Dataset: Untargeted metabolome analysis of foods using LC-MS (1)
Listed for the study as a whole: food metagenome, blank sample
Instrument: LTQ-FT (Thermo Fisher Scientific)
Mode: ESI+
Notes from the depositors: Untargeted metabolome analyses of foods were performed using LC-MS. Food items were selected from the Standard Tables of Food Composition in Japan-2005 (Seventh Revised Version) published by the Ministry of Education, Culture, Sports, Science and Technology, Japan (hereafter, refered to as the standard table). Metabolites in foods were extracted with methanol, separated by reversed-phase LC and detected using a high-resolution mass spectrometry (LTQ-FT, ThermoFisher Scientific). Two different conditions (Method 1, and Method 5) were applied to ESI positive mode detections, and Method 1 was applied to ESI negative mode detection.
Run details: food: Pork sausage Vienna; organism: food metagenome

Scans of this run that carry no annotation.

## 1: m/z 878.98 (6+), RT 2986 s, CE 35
633.284(58); 746.251(82); 767.472(55); 787.497(50); 796.333(62); 818.140(82); 846.158(138); 901.871(104); 919.901(86); 928.066(103); 929.521(56); 934.279(931); 935.401(68); 950.432(102); 959.135(1000); 979.619(127); 983.902(59); 1005.585(76); 1012.125(111); 1012.916(58); 1022.350(65); 1026.234(175); 1027.822(51); 1876.422(76); 1973.500(118); 1979.804(49); 1981.774(265); 1999.190(701)

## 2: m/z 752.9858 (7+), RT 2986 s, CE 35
677.270(580); 695.666(153); 768.890(214); 795.951(278); 800.450(217); 803.432(279); 818.141(202); 821.430(500); 842.633(259); 844.175(314); 846.538(440); 853.962(508); 883.304(265); 919.562(322); 934.387(160); 943.028(206); 1157.857(231); 1922.773(617); 1925.474(718); 1933.099(183); 1953.719(311); 1958.408(1000); 1974.097(343); 1975.610(560); 1982.615(171); 1987.591(333); 1990.761(236); 1992.973(411)

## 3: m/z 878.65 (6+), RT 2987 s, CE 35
633.386(62); 718.226(83); 746.397(83); 747.354(45); 767.436(42); 818.169(62); 843.767(46); 864.179(47); 901.503(55); 909.405(45); 927.743(66); 934.173(485); 950.197(47); 958.990(1000); 1011.987(95); 1021.968(53); 1026.450(248); 1054.762(52); 1074.183(45); 1968.519(71); 1992.489(48); 1998.287(78)

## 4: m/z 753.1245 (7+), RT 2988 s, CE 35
709.995(94); 718.125(195); 735.684(87); 740.006(86); 767.366(698); 768.301(147); 795.948(125); 800.032(173); 817.990(387); 821.336(698); 840.634(152); 844.107(158); 846.288(217); 864.271(105); 887.166(322); 920.036(115); 934.006(731); 958.862(192); 1862.025(169); 1914.215(119); 1915.296(104); 1916.373(183); 1937.092(113); 1963.293(122); 1973.247(273); 1992.236(95); 1994.204(1000); 1995.101(269)

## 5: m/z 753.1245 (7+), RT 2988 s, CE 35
640.868(102); 654.842(94); 699.135(159); 710.008(161); 718.164(336); 735.393(96); 736.251(96); 739.734(148); 767.342(1000); 768.362(99); 773.146(93); 787.437(97); 800.308(230); 817.690(154); 818.305(572); 820.929(259); 821.624(984); 844.012(182); 846.267(221); 847.011(122); 864.452(107); 887.012(376); 919.991(103); 933.982(495); 934.678(289); 958.840(242); 1989.841(125); 1991.259(115)

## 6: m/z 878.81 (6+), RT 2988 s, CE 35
717.988(105); 746.421(83); 747.474(51); 767.609(57); 817.943(96); 901.628(42); 919.969(106); 927.778(75); 934.180(646); 935.365(42); 950.617(54); 958.988(1000); 959.982(61); 979.124(54); 1001.846(51); 1012.365(104); 1026.487(304); 1051.659(40); 1838.260(46); 1899.210(86); 1930.009(77); 1941.456(66); 1989.321(57); 1990.259(165)

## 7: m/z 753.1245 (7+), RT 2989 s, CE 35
654.634(88); 709.254(105); 710.092(87); 717.658(235); 738.235(89); 739.555(107); 767.281(379); 787.644(97); 795.934(162); 800.204(123); 817.841(247); 821.145(533); 846.329(292); 853.050(88); 919.593(120); 934.053(458); 938.567(96); 981.860(110); 1026.245(90); 1909.352(383); 1922.381(96); 1923.820(140); 1929.151(441); 1939.197(332); 1958.529(453); 1980.479(246); 1984.059(136); 1990.551(1000)

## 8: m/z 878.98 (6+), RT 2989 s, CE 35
717.987(157); 746.550(76); 767.416(195); 768.287(128); 787.483(81); 796.275(99); 800.478(68); 818.154(166); 846.236(99); 919.781(90); 934.189(962); 935.185(150); 958.871(1000); 959.585(398); 985.900(87); 1002.074(121); 1005.483(60); 1006.430(62); 1012.171(109); 1022.022(75); 1026.591(602); 1054.960(67); 1079.657(92); 1915.564(310); 1942.954(62); 1966.130(83); 1991.845(81); 1999.186(94)

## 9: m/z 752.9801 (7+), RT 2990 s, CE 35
573.758(143); 684.484(162); 698.996(238); 709.114(137); 710.017(148); 717.952(236); 718.762(158); 720.369(148); 736.054(164); 767.392(628); 768.180(218); 773.311(143); 787.245(179); 796.025(396); 800.283(382); 809.828(159); 818.077(437); 821.550(1000); 846.271(396); 864.137(234); 887.163(343); 893.581(181); 920.138(132); 934.092(935); 958.996(209); 1938.028(200); 1973.501(364); 1993.247(478)

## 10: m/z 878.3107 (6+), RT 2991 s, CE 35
718.162(102); 746.357(86); 767.543(68); 796.561(48); 800.807(72); 818.055(105); 835.017(65); 843.918(67); 846.322(109); 887.167(75); 901.354(46); 920.213(63); 934.185(401); 934.936(103); 950.585(51); 954.320(66); 958.924(1000); 979.986(53); 983.660(88); 1008.174(110); 1012.245(50); 1022.309(46); 1026.573(294); 1090.348(53); 1221.617(48); 1879.383(518); 1904.181(61); 1995.447(53)

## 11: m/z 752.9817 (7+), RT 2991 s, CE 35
574.024(126); 670.157(97); 684.472(101); 699.041(142); 709.377(80); 717.937(110); 736.214(135); 739.794(95); 767.437(309); 768.478(125); 800.292(224); 809.808(88); 817.999(261); 821.313(836); 822.309(102); 844.170(116); 846.434(240); 855.569(79); 864.147(107); 887.276(197); 893.515(148); 904.964(182); 934.045(508); 958.783(98); 1853.301(131); 1882.669(1000); 1938.925(459); 1954.095(84)

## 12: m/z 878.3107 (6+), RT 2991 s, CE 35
689.550(47); 718.254(82); 746.177(150); 747.307(56); 767.721(131); 800.223(94); 818.207(146); 844.378(51); 846.373(64); 864.160(71); 901.557(105); 909.777(62); 919.923(95); 927.649(166); 934.236(677); 958.856(1000); 959.769(68); 1012.227(209); 1026.514(569); 1030.111(77); 1035.164(50); 1054.917(55); 1057.933(52); 1066.506(46); 1074.244(57); 1906.125(62); 1959.302(84); 1988.496(85)

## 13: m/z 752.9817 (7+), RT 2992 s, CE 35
573.966(137); 654.974(129); 699.399(109); 710.776(95); 717.976(181); 718.656(94); 736.228(105); 767.451(147); 796.105(333); 800.430(260); 810.356(200); 814.097(120); 818.031(132); 821.573(820); 844.105(176); 846.535(326); 850.694(127); 864.131(116); 887.299(233); 934.151(916); 958.795(204); 959.605(121); 1943.393(175); 1945.844(1000); 1958.169(108); 1983.914(137); 1985.727(333); 1991.249(116)

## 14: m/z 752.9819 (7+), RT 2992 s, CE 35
574.007(120); 654.792(102); 709.773(83); 717.976(143); 736.129(81); 739.695(117); 767.388(195); 795.947(144); 800.091(200); 800.720(88); 818.052(653); 821.509(765); 844.017(189); 845.808(152); 846.586(186); 852.173(78); 864.299(143); 882.612(109); 887.056(201); 893.509(107); 901.632(116); 905.425(109); 934.277(1000); 958.918(258); 1857.052(139); 1892.487(78); 1973.787(173); 1999.354(281)

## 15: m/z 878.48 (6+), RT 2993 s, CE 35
689.343(68); 718.201(141); 719.001(53); 746.453(90); 768.251(55); 795.937(91); 800.404(93); 809.007(52); 817.952(96); 897.268(61); 919.589(111); 925.838(75); 927.645(142); 929.559(95); 934.081(786); 950.485(57); 958.894(1000); 960.277(78); 961.424(56); 1005.289(84); 1011.904(176); 1022.034(65); 1026.327(453); 1881.577(77); 1919.778(52); 1931.589(71); 1975.809(67); 1997.695(77)

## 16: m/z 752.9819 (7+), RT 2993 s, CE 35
718.139(193); 739.030(205); 767.260(1000); 768.250(172); 775.824(157); 795.790(175); 800.335(546); 809.938(192); 813.751(245); 818.084(588); 821.132(681); 821.762(346); 855.600(193); 887.149(517); 893.169(240); 905.366(365); 915.965(158); 927.377(208); 931.548(220); 933.995(439); 1910.214(392); 1941.584(194); 1956.353(801); 1960.001(198); 1977.537(405); 1978.269(237); 1981.297(164); 1992.881(396)

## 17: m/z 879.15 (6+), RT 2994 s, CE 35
717.856(55); 718.593(59); 746.324(72); 767.614(71); 800.390(55); 818.215(124); 846.220(43); 846.990(44); 901.477(79); 920.134(92); 927.678(78); 934.205(629); 934.967(87); 950.331(58); 959.057(1000); 960.109(41); 1012.282(115); 1026.683(286); 1054.844(46); 1942.887(193); 1994.757(54)

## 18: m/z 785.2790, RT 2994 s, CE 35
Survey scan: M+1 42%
460.357(85); 478.310(1000); 768.600(43); 776.076(56)

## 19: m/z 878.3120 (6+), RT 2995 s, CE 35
718.112(178); 746.423(86); 767.338(82); 818.144(93); 901.424(40); 905.177(118); 919.877(85); 927.596(65); 934.107(506); 950.263(85); 956.441(72); 958.825(1000); 960.978(46); 1012.329(93); 1022.024(61); 1026.425(240); 1054.428(88); 1079.950(63); 1926.779(75); 1932.221(62); 1955.770(187); 1957.017(50); 1962.605(96); 1996.607(48)

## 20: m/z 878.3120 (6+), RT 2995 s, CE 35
717.814(158); 718.497(71); 746.392(55); 747.502(45); 817.888(88); 846.217(113); 846.994(77); 861.149(79); 864.429(82); 893.579(54); 905.336(58); 919.844(64); 927.753(68); 934.012(327); 934.627(360); 935.703(47); 950.382(48); 959.124(1000); 1005.348(47); 1012.242(105); 1026.569(393); 1079.789(59); 1915.633(62); 1944.865(57); 1979.000(111); 1998.176(510)

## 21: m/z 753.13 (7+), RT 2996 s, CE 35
684.572(191); 703.711(109); 717.872(333); 718.540(108); 737.156(101); 739.647(320); 767.271(1000); 768.189(354); 786.877(156); 795.678(230); 800.237(312); 817.688(340); 821.318(897); 843.751(372); 846.316(407); 863.982(220); 878.851(130); 887.137(665); 929.670(106); 934.212(587); 958.689(796); 1009.310(107); 1848.158(113); 1892.182(124); 1926.782(161); 1950.601(409); 1962.655(140); 1997.298(204)

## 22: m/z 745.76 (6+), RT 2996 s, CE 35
612.386(500); 701.594(138); 721.676(165); 808.303(130); 812.597(1000); 856.200(231); 858.057(546); 873.388(153); 886.763(152); 896.692(142); 943.731(245); 953.354(389); 1000.447(326); 1051.061(134); 1061.512(110); 1085.203(123); 1663.132(117); 1883.578(194); 1899.175(155); 1921.440(637); 1925.570(162); 1939.221(113); 1952.175(175); 1957.658(225); 1972.278(609); 1973.349(803); 1976.808(123); 1998.718(128)

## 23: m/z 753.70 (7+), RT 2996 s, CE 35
574.005(109); 698.593(105); 699.201(129); 718.188(378); 720.588(105); 736.256(154); 739.802(289); 767.581(573); 768.574(124); 787.218(96); 795.748(171); 800.480(306); 809.753(147); 813.768(145); 818.071(578); 821.649(848); 844.141(192); 846.514(363); 861.199(90); 864.438(220); 887.231(314); 890.513(108); 893.807(98); 934.380(1000); 959.021(450); 1960.739(125); 1969.989(128); 1977.155(719)

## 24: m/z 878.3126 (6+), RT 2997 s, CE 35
718.046(81); 746.455(84); 767.625(100); 796.069(48); 800.282(89); 817.932(102); 821.574(46); 843.985(85); 846.341(76); 856.022(83); 860.593(66); 904.924(52); 919.702(103); 926.419(56); 934.082(480); 958.860(815); 1005.280(65); 1012.045(97); 1026.318(250); 1050.343(48); 1054.533(60); 1080.089(52); 1915.618(415); 1934.584(96); 1958.310(1000); 1959.037(211); 1961.373(68); 1963.481(71)

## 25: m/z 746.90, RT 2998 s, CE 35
495.248(65); 552.387(362); 565.145(69); 589.402(43); 590.484(61); 597.976(56); 613.643(81); 636.056(237); 636.708(43); 642.497(64); 655.682(43); 664.636(77); 665.447(1000); 674.140(51); 680.085(50); 702.148(44); 709.934(46); 710.647(92); 715.699(50); 720.121(42); 734.581(98); 736.155(62)

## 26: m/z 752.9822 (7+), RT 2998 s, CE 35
573.904(141); 633.505(124); 677.527(139); 698.855(116); 709.639(214); 717.915(381); 739.376(110); 740.498(121); 767.665(524); 768.531(149); 787.173(119); 796.186(250); 800.499(290); 809.823(142); 813.879(132); 817.967(395); 818.706(257); 821.473(1000); 822.236(322); 844.126(172); 846.425(338); 861.185(154); 864.422(385); 887.386(345); 934.213(777); 935.024(146); 959.091(156); 1998.193(466)

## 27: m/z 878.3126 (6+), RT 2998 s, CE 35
633.256(72); 718.075(134); 746.466(64); 747.375(65); 767.860(81); 800.646(69); 818.180(163); 821.599(74); 864.193(63); 915.187(43); 919.925(125); 928.071(51); 934.326(859); 950.447(56); 959.119(1000); 984.039(63); 1022.702(44); 1026.649(507); 1055.381(49); 1058.385(54); 1080.739(49); 1766.000(45); 1894.227(113); 1918.471(265); 1942.133(98); 1958.953(97); 1964.316(47); 1990.856(80)

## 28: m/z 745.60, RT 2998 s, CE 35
421.346(273); 504.113(173); 527.129(111); 541.806(169); 552.711(226); 597.789(711); 612.413(255); 613.197(797); 622.156(278); 634.304(156); 635.457(431); 636.276(210); 642.747(135); 645.062(163); 666.413(205); 668.357(232); 686.643(296); 696.073(193); 698.681(231); 700.248(231); 707.240(195); 710.357(379); 711.981(202); 715.229(1000); 725.528(122); 729.409(168); 733.414(153); 736.772(283)

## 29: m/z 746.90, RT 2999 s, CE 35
496.211(47); 536.825(53); 537.637(72); 552.288(397); 591.797(87); 598.002(43); 599.156(184); 612.546(296); 613.403(81); 614.599(60); 628.540(62); 635.905(182); 644.578(60); 665.388(1000); 692.168(46); 696.036(62); 700.471(44); 701.991(70); 705.047(57); 706.550(50); 710.282(64); 712.784(48); 717.035(51); 728.253(50); 737.991(55)

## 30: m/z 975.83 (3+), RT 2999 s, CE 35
884.757(56); 892.101(1000); 948.992(102); 956.441(245); 957.689(54); 1013.108(54); 1025.511(185); 1070.431(97); 1074.161(111); 1092.304(77); 1100.337(108); 1124.407(306); 1142.234(245); 1163.310(70); 1189.895(91); 1199.270(100); 1737.720(95); 1879.645(60); 1883.527(259); 1892.068(212); 1932.462(81); 1942.110(125); 1948.927(261); 1975.918(84); 1977.621(296); 1979.234(80); 1982.844(83); 1987.138(46)

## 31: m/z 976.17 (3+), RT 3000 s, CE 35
892.193(1000); 912.294(63); 913.320(45); 946.044(74); 956.862(128); 957.673(57); 995.655(43); 1006.226(49); 1007.235(58); 1013.480(64); 1054.647(63); 1124.325(393); 1142.222(145); 1143.166(52); 1852.562(94); 1980.034(57); 1989.745(79); 1991.525(53); 1997.651(431)

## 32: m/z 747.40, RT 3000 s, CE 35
552.313(324); 648.434(50); 665.415(1000); 666.578(79)

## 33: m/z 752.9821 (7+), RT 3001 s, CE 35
684.441(87); 699.050(127); 709.172(95); 709.996(171); 718.053(282); 718.992(98); 720.606(100); 739.798(189); 767.410(121); 768.179(302); 796.063(202); 800.436(302); 809.868(99); 818.120(471); 821.414(525); 822.208(258); 844.195(169); 846.373(293); 864.289(232); 887.036(262); 887.667(139); 919.946(127); 929.971(108); 931.689(86); 934.466(1000); 959.020(249); 959.882(97); 1998.511(158)

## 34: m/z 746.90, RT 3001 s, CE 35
506.276(84); 552.344(472); 570.743(73); 595.289(130); 598.099(108); 598.984(112); 599.824(68); 612.358(123); 613.056(482); 626.646(125); 635.875(300); 636.518(71); 642.677(279); 643.825(68); 665.412(1000); 671.831(127); 681.889(86); 684.615(128); 698.529(67); 701.085(355); 703.380(100); 710.434(68); 713.833(69); 715.315(98); 719.659(130); 729.297(90); 730.368(89); 737.288(75)

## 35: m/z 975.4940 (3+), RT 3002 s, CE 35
892.102(1000); 912.217(89); 925.807(44); 945.871(76); 956.680(257); 1013.360(59); 1014.825(76); 1101.155(53); 1124.188(264); 1131.657(49); 1142.284(136); 1802.230(77); 1883.971(42); 1892.257(393); 1902.104(477); 1908.570(183); 1915.178(47); 1940.003(73); 1941.482(114); 1958.511(43); 1965.271(60); 1972.782(290); 1984.330(65); 1997.194(233)

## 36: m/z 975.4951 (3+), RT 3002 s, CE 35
892.084(887); 892.716(231); 912.325(82); 946.085(72); 956.747(245); 1007.152(103); 1013.288(60); 1058.380(73); 1101.492(49); 1124.277(327); 1125.288(61); 1142.226(134); 1839.855(100); 1973.005(1000); 1977.092(58); 1989.043(64); 1992.673(281); 1996.361(99)

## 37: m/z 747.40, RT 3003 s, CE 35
535.304(78); 552.326(500); 636.020(49); 648.320(56); 665.393(1000); 666.514(170)

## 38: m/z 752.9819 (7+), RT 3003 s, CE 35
573.703(96); 660.690(79); 699.513(81); 709.950(126); 717.874(198); 718.640(86); 736.293(88); 739.690(117); 767.675(314); 768.765(88); 787.330(125); 796.298(122); 800.289(265); 814.068(84); 818.378(487); 821.584(1000); 844.141(145); 846.502(288); 855.629(86); 864.322(168); 887.286(420); 893.978(70); 933.712(74); 934.383(834); 959.047(347); 1896.665(355); 1973.932(243); 1981.506(65)

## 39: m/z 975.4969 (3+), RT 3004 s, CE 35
892.072(613); 912.236(59); 946.063(66); 956.628(95); 1006.808(46); 1124.180(172); 1142.099(109); 1923.854(107); 1927.878(46); 1952.705(47); 1954.676(61); 1955.515(1000); 1990.270(254); 1991.730(516); 1994.722(240); 1998.415(66); 1999.696(47)

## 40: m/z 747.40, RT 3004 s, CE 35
552.428(403); 635.852(45); 648.499(70); 665.449(1000); 666.494(126)

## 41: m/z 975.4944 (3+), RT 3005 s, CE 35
892.195(1000); 912.411(72); 916.528(43); 956.698(213); 994.323(56); 1013.251(52); 1124.197(298); 1125.423(43); 1141.879(68); 1920.995(44)

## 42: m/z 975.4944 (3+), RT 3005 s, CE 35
408.863(77); 813.248(54); 839.410(65); 864.670(54); 892.003(233); 956.700(198); 957.450(81); 995.260(61); 1008.282(71); 1012.536(136); 1052.894(215); 1156.724(78); 1196.473(59); 1251.491(56); 1425.176(86); 1873.249(649); 1906.014(1000); 1919.470(69); 1922.901(268); 1931.098(58); 1951.498(431); 1961.285(184); 1962.236(118); 1970.634(73); 1985.104(107); 1993.547(61); 1994.311(113); 1997.496(109)

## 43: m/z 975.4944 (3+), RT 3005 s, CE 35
892.427(1000); 946.086(51); 956.804(66); 1013.541(40); 1124.253(168); 1125.255(128); 1142.283(73); 1143.140(53); 1900.968(53)

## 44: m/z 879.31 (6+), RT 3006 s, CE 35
718.125(149); 767.455(84); 810.427(65); 818.066(77); 821.284(84); 846.193(91); 901.765(123); 919.983(96); 934.366(828); 935.210(131); 950.252(98); 959.109(1000); 960.070(100); 1012.497(116); 1013.249(72); 1026.554(400); 1027.431(74); 1080.144(152); 1863.678(308); 1903.531(214); 1912.856(191); 1937.821(196); 1952.423(282); 1956.214(78); 1967.391(98); 1971.478(123); 1983.141(312); 1992.908(155)

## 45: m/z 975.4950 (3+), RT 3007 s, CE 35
853.354(123); 892.112(44); 901.753(50); 935.392(57); 1216.818(84); 1735.799(56); 1807.241(124); 1812.890(71); 1837.169(177); 1843.325(84); 1872.339(97); 1882.461(62); 1903.208(56); 1912.870(73); 1916.334(139); 1917.776(43); 1948.799(273); 1951.209(45); 1958.498(137); 1967.652(348); 1970.345(1000); 1989.243(531); 1993.178(191); 1996.924(248); 1998.926(64)

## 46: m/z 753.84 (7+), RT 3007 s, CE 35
573.888(144); 703.565(108); 710.086(282); 718.044(389); 739.941(271); 767.578(490); 768.371(157); 796.108(179); 800.355(322); 810.669(130); 814.380(110); 818.244(755); 821.632(1000); 844.316(339); 846.559(173); 864.243(248); 865.164(104); 886.757(128); 887.589(163); 905.314(104); 928.025(104); 934.282(848); 934.966(136); 958.983(484); 1953.510(169); 1959.118(126); 1967.536(115); 1990.219(209)

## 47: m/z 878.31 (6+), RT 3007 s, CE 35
573.809(117); 689.353(86); 746.454(98); 860.532(307); 868.667(276); 933.899(128); 934.760(132); 958.888(659); 1005.550(125); 1026.498(148); 1079.984(134); 1089.267(103); 1153.915(263); 1239.008(98); 1774.945(97); 1784.467(142); 1788.683(157); 1904.770(79); 1920.656(139); 1929.194(78); 1935.625(131); 1945.827(179); 1949.992(80); 1951.059(309); 1969.681(429); 1972.762(238); 1988.772(164); 1991.948(1000)

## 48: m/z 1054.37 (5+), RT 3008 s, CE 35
746.418(114); 855.732(65); 985.792(62); 1011.880(165); 1026.586(569); 1027.248(76); 1080.298(134); 1090.298(70); 1116.773(495); 1127.017(71); 1131.070(760); 1159.328(178); 1182.430(131); 1224.246(77); 1245.188(265); 1278.225(118); 1368.406(68); 1772.981(87); 1901.349(93); 1909.563(132); 1920.581(75); 1942.240(119); 1950.630(126); 1955.617(131); 1969.169(347); 1989.346(1000); 1994.026(149); 1997.584(162)

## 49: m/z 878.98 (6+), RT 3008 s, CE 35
718.217(98); 746.309(75); 767.464(80); 800.096(43); 817.898(62); 844.329(53); 864.340(42); 901.399(47); 920.055(129); 934.086(558); 934.858(121); 950.460(44); 959.053(1000); 1012.208(74); 1022.433(59); 1026.434(202); 1027.281(47); 1909.942(42); 1917.708(48); 1980.489(46); 1991.937(42)

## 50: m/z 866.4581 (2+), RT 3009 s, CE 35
486.399(339); 557.198(69); 662.224(151); 679.073(61); 701.563(53); 734.036(62); 769.701(129); 778.368(343); 780.773(164); 787.494(48); 790.020(55); 801.613(203); 813.064(154); 825.547(51); 835.941(97); 848.253(199); 851.952(60); 898.086(59); 920.198(54); 931.528(438); 932.507(154); 1086.342(47); 1112.121(64); 1176.032(60); 1246.664(1000); 1247.828(314); 1258.009(143); 1442.669(112)

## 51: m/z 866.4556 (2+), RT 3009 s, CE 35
415.338(86); 486.341(203); 601.362(43); 629.508(42); 735.521(150); 778.627(154); 787.683(44); 792.297(63); 801.326(71); 816.241(125); 821.842(85); 841.578(43); 848.029(238); 931.524(219); 933.660(60); 945.306(71); 1057.996(69); 1175.744(46); 1183.203(165); 1218.780(99); 1228.808(68); 1246.593(1000); 1247.471(47); 1389.903(53); 1442.851(85)
